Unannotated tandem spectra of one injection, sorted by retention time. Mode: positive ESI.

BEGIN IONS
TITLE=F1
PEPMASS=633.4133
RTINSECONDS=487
109.0716 1
119.0568 1
133.0734 1
135.0543 1
147.0904 1
149.0702 2
159.0930 1
161.0718 1
161.1112 1
165.0675 2
175.0925 1
185.0727 1
187.0894 1
231.1164 1
285.2089 1
287.1870 1
299.1856 1
313.1648 1
316.1844 1
317.1974 1
325.2003 2
338.1723 1
339.1774 2
355.1779 2
358.1983 1
532.1624 3
533.1716 3
534.1787 1
563.1470 1
577.1659 1
599.4105 1
613.4400 1
630.4030 2
630.5255 4
631.4719 4
633.4127 100
END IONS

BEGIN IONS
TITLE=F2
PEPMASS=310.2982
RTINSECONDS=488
71.0498 1
72.0086 39
73.0104 1
83.0509 3
87.0340 1
88.0446 1
97.0694 2
100.0437 2
107.0547 1
109.0708 2
111.0514 1
111.0874 2
114.0618 14
115.0652 1
119.0567 1
128.0794 10
130.0959 1
135.0906 1
142.0964 15
143.0988 1
149.1069 1
156.1138 13
170.1317 5
171.1342 1
184.1496 5
198.1655 5
212.1805 2
226.1983 2
227.1973 1
240.2151 2
254.2322 2
256.2462 1
268.2470 2
268.2860 4
269.2576 1
310.2980 100
END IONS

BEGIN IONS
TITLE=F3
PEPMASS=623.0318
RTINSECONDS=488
289.9290 5
290.9133 4
331.9421 9
333.9382 4
351.9487 6
353.9436 4
393.9627 15
413.9692 11
415.9639 9
455.9817 16
457.9783 5
475.9883 20
477.9856 31
540.0037 78
541.0070 10
558.0148 30
623.0319 100
END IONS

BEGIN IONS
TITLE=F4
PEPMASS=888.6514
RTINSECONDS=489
86.0641 4
104.0762 51
105.0799 2
113.1045 2
169.1755 2
184.0517 31
185.0547 3
305.9662 6
368.0422 4
395.3236 2
482.3577 31
483.3561 7
484.3649 3
492.3729 3
493.3786 2
500.4753 2
502.4904 3
510.3874 25
511.3957 8
513.3278 2
518.4884 5
520.5029 7
521.5135 2
544.3111 4
562.3123 2
572.3410 2
608.4383 2
701.6092 12
702.6155 7
703.6129 3
799.5872 2
870.6371 8
871.6462 5
885.5763 2
886.6244 6
888.6530 100
END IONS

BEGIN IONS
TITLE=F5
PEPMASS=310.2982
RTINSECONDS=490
72.0082 41
73.0124 3
83.0514 4
87.0332 2
88.0415 2
93.0361 3
95.0532 5
97.0350 1
97.0692 5
100.0442 5
109.0713 2
111.0851 2
114.0615 28
115.0665 2
121.0698 2
128.0782 20
129.0820 2
142.0958 14
143.1000 2
144.1094 1
156.1138 9
158.1286 2
170.1315 10
171.1333 1
184.1452 7
185.1457 2
198.1695 3
212.1827 4
226.1955 3
240.2146 2
254.2337 4
256.2475 22
257.2486 3
268.2567 2
268.2862 4
310.2983 100
END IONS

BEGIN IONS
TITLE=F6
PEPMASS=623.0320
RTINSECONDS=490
289.9300 5
331.9429 9
351.9484 8
373.9538 4
393.9637 16
413.9709 10
415.9651 11
455.9815 13
457.9785 5
475.9890 15
477.9841 30
478.9869 4
540.0033 80
541.0066 10
558.0153 28
623.0315 100
END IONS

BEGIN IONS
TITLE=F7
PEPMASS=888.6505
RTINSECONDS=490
85.0672 3
86.0653 3
104.0758 46
105.0787 5
141.1356 2
184.0510 44
305.9663 5
375.2823 4
379.2490 2
419.2426 2
465.3378 4
482.3546 22
483.3601 10
492.3608 2
495.3079 2
502.4949 3
510.3909 23
511.3904 9
518.4915 3
520.5045 5
521.5145 2
544.3136 3
573.3514 2
590.3515 2
685.6083 2
701.6113 13
702.6129 4
870.6285 9
871.6187 2
871.6541 3
872.6603 3
885.5447 3
885.5841 3
886.5759 3
886.6318 4
888.6519 100
END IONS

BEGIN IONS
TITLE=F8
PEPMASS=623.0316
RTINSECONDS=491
269.9222 4
287.9353 4
289.9304 6
329.9482 4
331.9431 10
351.9508 7
353.9448 5
373.9542 4
393.9628 20
413.9688 11
415.9665 11
455.9830 15
457.9778 6
475.9885 17
477.9836 30
540.0035 85
541.0064 9
558.0149 25
623.0306 100
END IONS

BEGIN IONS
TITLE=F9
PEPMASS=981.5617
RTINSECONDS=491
184.0515 1
333.2344 1
667.4158 1
679.3336 6
680.3351 3
681.3398 1
705.3499 3
819.5103 1
981.5611 100
END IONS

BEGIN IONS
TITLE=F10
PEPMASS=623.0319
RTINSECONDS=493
289.9293 7
331.9439 9
351.9506 7
353.9458 4
393.9623 16
413.9695 12
415.9662 10
455.9829 18
457.9770 5
475.9885 19
477.9841 28
540.0038 85
541.0095 10
558.0151 26
623.0312 100
END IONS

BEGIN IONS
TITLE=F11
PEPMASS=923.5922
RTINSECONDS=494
184.0507 9
185.0520 1
355.1687 1
399.2079 1
413.2270 1
441.2199 2
445.3227 2
459.2288 1
473.2456 5
473.3203 18
474.2447 1
474.3220 4
475.3264 2
497.3139 1
500.4819 1
501.2413 5
502.2343 1
577.3643 1
608.4061 1
625.2238 5
627.2437 1
643.2355 1
644.2343 1
667.6068 2
790.5786 1
863.5746 7
864.5723 5
865.5826 1
866.6050 1
905.5963 1
908.7172 1
920.5932 1
920.7917 1
921.5685 1
921.7373 1
923.5909 100
END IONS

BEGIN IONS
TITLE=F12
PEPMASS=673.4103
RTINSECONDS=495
81.0355 9
95.0527 9
121.0701 8
163.0495 10
165.0656 9
186.0429 20
232.1244 11
262.2371 64
263.2414 17
280.2482 14
283.1178 9
308.2824 16
337.1627 9
338.1700 11
339.1822 28
341.1953 18
343.2144 12
355.1796 88
356.1819 30
357.1921 23
359.2061 9
371.1728 16
372.1820 9
373.1858 14
447.2486 12
528.5127 90
529.5158 31
530.5244 25
546.5219 100
547.5229 49
548.5360 18
657.4156 10
670.4446 26
671.4095 35
671.4556 30
673.4196 46
END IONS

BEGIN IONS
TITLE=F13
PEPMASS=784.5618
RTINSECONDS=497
91.0216 7
105.0394 8
119.0572 6
123.0877 7
143.0596 6
145.0753 10
153.1030 6
161.1111 7
184.0513 100
185.0545 12
196.0549 7
201.1419 8
243.1905 8
255.1958 14
256.1989 8
263.2215 20
271.1914 17
272.2000 8
273.2061 22
280.2484 80
281.2535 14
288.2196 10
289.2038 8
322.2647 6
376.3120 6
447.2776 6
552.4783 19
553.4760 10
568.4700 17
569.4735 8
570.4807 11
586.4836 12
604.4988 7
781.4753 11
781.5266 9
782.6120 12
END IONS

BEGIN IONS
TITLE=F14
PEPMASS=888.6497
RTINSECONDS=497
86.0675 2
104.0758 45
155.0597 2
166.0380 2
184.0514 39
207.9774 2
306.9698 3
339.1805 3
350.0256 2
369.2077 2
408.3229 2
433.3145 2
464.3464 3
482.3580 25
483.3590 10
492.3807 3
502.4941 4
510.3898 21
511.3889 7
513.3317 2
518.4850 3
520.5015 4
521.5210 3
544.3099 5
572.3596 3
701.6068 15
702.6106 8
703.6150 2
799.5867 3
870.6382 11
871.6610 4
885.5706 2
885.6232 2
885.6826 3
886.6269 6
888.6484 100
END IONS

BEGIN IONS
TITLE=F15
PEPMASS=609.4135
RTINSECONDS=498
84.9955 1
109.0720 2
119.0562 2
121.0360 2
121.0734 3
123.0147 2
131.0641 1
145.0742 2
147.0541 2
147.0908 2
159.0912 2
161.1098 1
163.0519 2
163.1301 1
171.0926 1
175.0879 2
177.0698 3
178.0733 1
184.0491 2
195.1553 1
201.1064 1
211.1288 1
231.1223 2
243.1910 1
251.0746 2
253.1375 1
267.1601 1
297.1632 1
297.1935 5
315.1797 2
331.1815 3
333.1957 1
355.1775 3
356.1828 2
607.3945 3
609.4118 100
END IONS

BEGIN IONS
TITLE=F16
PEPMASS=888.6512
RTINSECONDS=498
104.0762 50
105.0812 2
184.0524 37
185.0556 3
292.9519 2
299.2886 2
305.9681 8
306.9730 3
307.2111 2
340.2820 2
368.0409 2
375.2824 4
405.2670 5
464.3481 5
482.3574 31
483.3606 8
484.3523 2
492.3764 4
510.3922 24
511.3968 9
513.3402 2
518.4958 4
520.5081 4
544.3103 3
572.3499 5
683.6005 5
701.6114 15
702.6152 9
870.6449 8
871.6439 5
872.6508 2
885.5216 3
885.5953 3
886.5494 2
886.6312 7
888.6522 100
END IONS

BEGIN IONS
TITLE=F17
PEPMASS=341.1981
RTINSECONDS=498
91.0211 8
107.0583 7
119.0552 6
133.0737 8
135.0904 11
143.0591 6
145.0731 7
161.0717 6
169.0741 6
175.0880 8
189.1424 6
281.1887 5
339.1816 31
339.3320 12
341.1966 100
END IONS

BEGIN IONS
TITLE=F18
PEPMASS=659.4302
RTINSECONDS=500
137.0662 1
147.0543 1
163.0526 1
203.0900 1
265.2563 1
278.2709 5
283.1948 1
310.1751 2
325.2039 2
327.1804 1
339.1819 6
340.1862 3
341.1970 6
342.1979 2
343.1765 1
343.2170 2
344.2164 1
355.1781 17
356.1833 4
357.1945 7
359.2083 2
371.1743 3
373.1900 3
374.1949 2
375.2043 2
385.1898 1
516.5109 5
517.5147 2
534.5219 5
535.5295 3
597.4108 2
656.4238 8
656.5558 3
657.4277 23
657.5433 1
659.4299 100
END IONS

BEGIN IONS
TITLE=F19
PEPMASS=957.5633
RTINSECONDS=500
333.2285 1
365.0977 1
390.0283 1
519.2928 1
679.3317 4
680.3384 1
681.3516 3
682.3578 2
795.5118 1
796.5192 1
957.5629 100
END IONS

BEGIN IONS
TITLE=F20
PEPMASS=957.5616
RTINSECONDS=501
347.0862 1
519.2873 1
679.3349 5
680.3332 2
681.3474 5
682.3491 2
790.5811 1
795.5107 1
957.5620 100
END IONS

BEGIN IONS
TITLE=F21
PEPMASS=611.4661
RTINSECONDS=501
81.0366 18
84.9930 11
91.0216 14
95.0529 12
107.0535 13
119.0574 20
121.0725 26
131.0586 16
133.0742 23
135.0897 19
145.0739 15
147.0897 22
149.1062 21
159.0929 20
161.1087 23
163.1266 17
171.0939 18
173.1076 18
175.1257 24
177.1405 13
185.1118 18
187.1283 12
231.1948 12
241.1777 27
243.1970 15
257.1740 11
259.1915 28
333.2316 46
334.2360 12
335.2490 48
336.2510 14
519.4153 16
593.4512 16
594.4578 11
609.4135 56
611.4663 100
END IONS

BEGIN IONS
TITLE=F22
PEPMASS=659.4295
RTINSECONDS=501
133.0757 1
239.1273 1
262.2357 1
264.2532 1
278.2697 3
280.2504 1
301.1635 1
310.1767 1
325.1654 1
325.1997 1
327.2194 1
329.1667 1
339.1844 4
340.1911 1
341.1939 4
342.1973 1
343.2143 2
355.1783 4
356.1799 1
357.1997 2
359.2060 1
371.1758 2
373.1891 2
516.5092 3
517.5170 1
532.4749 1
534.5172 4
535.5277 1
597.4012 1
638.4139 1
639.4105 1
656.4175 7
656.5161 1
656.5799 1
657.4215 11
659.4289 100
END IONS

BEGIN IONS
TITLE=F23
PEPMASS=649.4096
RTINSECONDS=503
107.0551 5
145.0758 8
161.0699 8
163.0503 11
175.0885 10
177.0686 7
232.1257 26
264.2550 13
265.2584 6
280.2474 6
287.2235 6
313.1669 6
327.1821 7
331.1805 5
343.1795 14
343.2100 5
353.1610 8
355.1773 100
356.1823 17
357.1875 6
371.1725 12
390.1948 5
423.2439 18
424.2476 8
477.2944 8
503.4989 20
504.5020 8
521.5091 18
522.5222 64
523.5240 25
631.3987 10
632.4069 9
646.4435 12
647.4166 5
647.4672 11
649.4058 28
END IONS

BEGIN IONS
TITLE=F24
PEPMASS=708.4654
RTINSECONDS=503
144.0479 2
159.0939 2
177.0885 2
184.0527 4
297.1713 2
311.2433 2
313.1688 4
325.2026 3
341.1968 4
343.2189 2
355.1755 6
359.1787 1
365.2924 4
367.3043 3
371.1761 2
371.2150 4
372.1776 2
377.2160 2
385.1964 2
387.2012 2
401.2286 2
410.2561 2
424.2194 2
640.4880 2
673.4045 3
674.4145 2
687.4207 7
688.4243 5
689.4420 2
690.4623 2
705.4381 24
705.5893 2
706.4441 20
706.5187 5
706.5978 2
708.4657 100
END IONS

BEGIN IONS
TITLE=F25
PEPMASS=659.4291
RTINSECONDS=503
133.0744 6
159.0927 5
163.0871 6
175.0525 5
262.2351 5
278.2711 5
280.2502 5
297.1723 4
331.1844 5
339.1820 20
340.1883 12
341.1970 26
342.2065 6
343.1790 7
343.2127 13
344.2201 5
353.1631 6
355.1795 34
356.1870 11
357.1936 24
359.2054 6
369.2028 5
371.1770 11
373.1937 9
375.2017 4
385.1885 6
432.2494 5
516.5101 13
517.5118 5
534.5213 12
535.5228 11
597.4153 14
656.4125 19
656.5609 5
657.4291 97
659.4316 100
END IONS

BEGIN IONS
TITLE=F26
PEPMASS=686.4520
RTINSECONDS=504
129.0423 1
144.0523 2
184.0539 1
188.0832 1
313.1689 1
325.2029 2
327.1498 1
337.1634 1
339.1825 5
340.1863 2
341.1987 9
342.2010 1
343.1793 3
343.2153 2
355.1797 2
357.1935 2
367.3098 7
368.3152 1
369.1948 1
375.2403 3
377.2048 1
383.2022 1
399.2092 1
416.2550 1
564.5380 1
623.4294 1
627.4566 1
629.4700 1
669.4344 1
683.4429 9
683.6093 5
684.3542 1
684.4543 4
684.5247 1
684.6039 2
686.4511 100
END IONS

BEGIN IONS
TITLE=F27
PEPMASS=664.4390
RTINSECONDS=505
81.0338 1
89.0259 1
133.0590 1
147.9899 1
166.0670 1
177.0910 1
188.0819 1
301.2001 1
325.2030 2
327.2214 1
331.1808 1
337.1722 1
339.1804 1
341.1577 1
341.1953 1
342.2018 1
343.2111 2
344.2169 1
351.2234 1
355.1779 1
357.1928 2
358.1975 1
359.2073 1
360.2148 1
367.3102 1
371.1718 1
373.1894 1
375.2056 2
376.2027 1
558.4807 1
622.0267 1
631.4030 1
661.4447 7
662.3699 1
662.4520 4
664.4376 100
END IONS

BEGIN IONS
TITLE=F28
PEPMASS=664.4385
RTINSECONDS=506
147.9875 1
175.0889 1
271.1148 1
285.2067 1
315.1817 1
323.1872 2
324.1948 2
325.2035 3
327.2171 2
328.2188 2
331.1788 2
339.1827 2
341.1961 3
343.2128 7
344.2196 4
345.1906 1
345.2307 1
353.1668 2
355.1775 3
356.1836 1
357.1923 4
358.1960 2
359.2083 4
367.3048 2
371.1732 2
373.1895 3
374.1891 2
375.2076 4
383.2104 1
385.1940 3
533.3290 1
643.4299 1
661.4438 25
662.4531 14
662.5356 2
664.4374 100
END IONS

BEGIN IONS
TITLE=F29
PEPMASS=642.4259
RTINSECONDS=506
260.2211 1
262.2375 2
264.2557 2
280.2483 1
324.1922 2
325.2028 2
327.2173 2
338.1748 3
339.1805 3
340.1797 1
341.2003 2
343.2129 2
355.1783 4
356.1853 1
357.1943 6
358.1966 1
373.1894 1
388.1951 3
390.1903 1
498.4640 3
499.4630 1
500.4782 4
501.4752 2
502.4958 3
516.4739 5
517.4786 3
518.4896 7
519.4910 3
520.5042 3
521.5059 1
522.5194 1
625.4120 2
639.4065 5
640.4095 3
640.5652 2
642.4243 100
END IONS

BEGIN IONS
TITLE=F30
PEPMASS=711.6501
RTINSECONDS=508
184.0514 3
325.2616 2
341.1957 3
355.1765 4
367.3098 100
368.3124 25
369.3175 3
381.1963 2
383.2747 2
708.4525 16
709.4651 12
END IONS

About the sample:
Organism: Sarcophyton trocheliophorum
Acquired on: maXis
Material: soft coral crude extract
Latitude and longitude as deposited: 7.27 N, 134.53 E
Setting: Short Drop-Off
Method: C18 reverse phase, ESI positive, maXis
Extract: dichloromethane-methanol (1:1)
Title: Sarcophyton coral samples from Palau
Keywords: Sarcophyton, cembrane, cembranoid, terpene, diterpene, Palau
Accession: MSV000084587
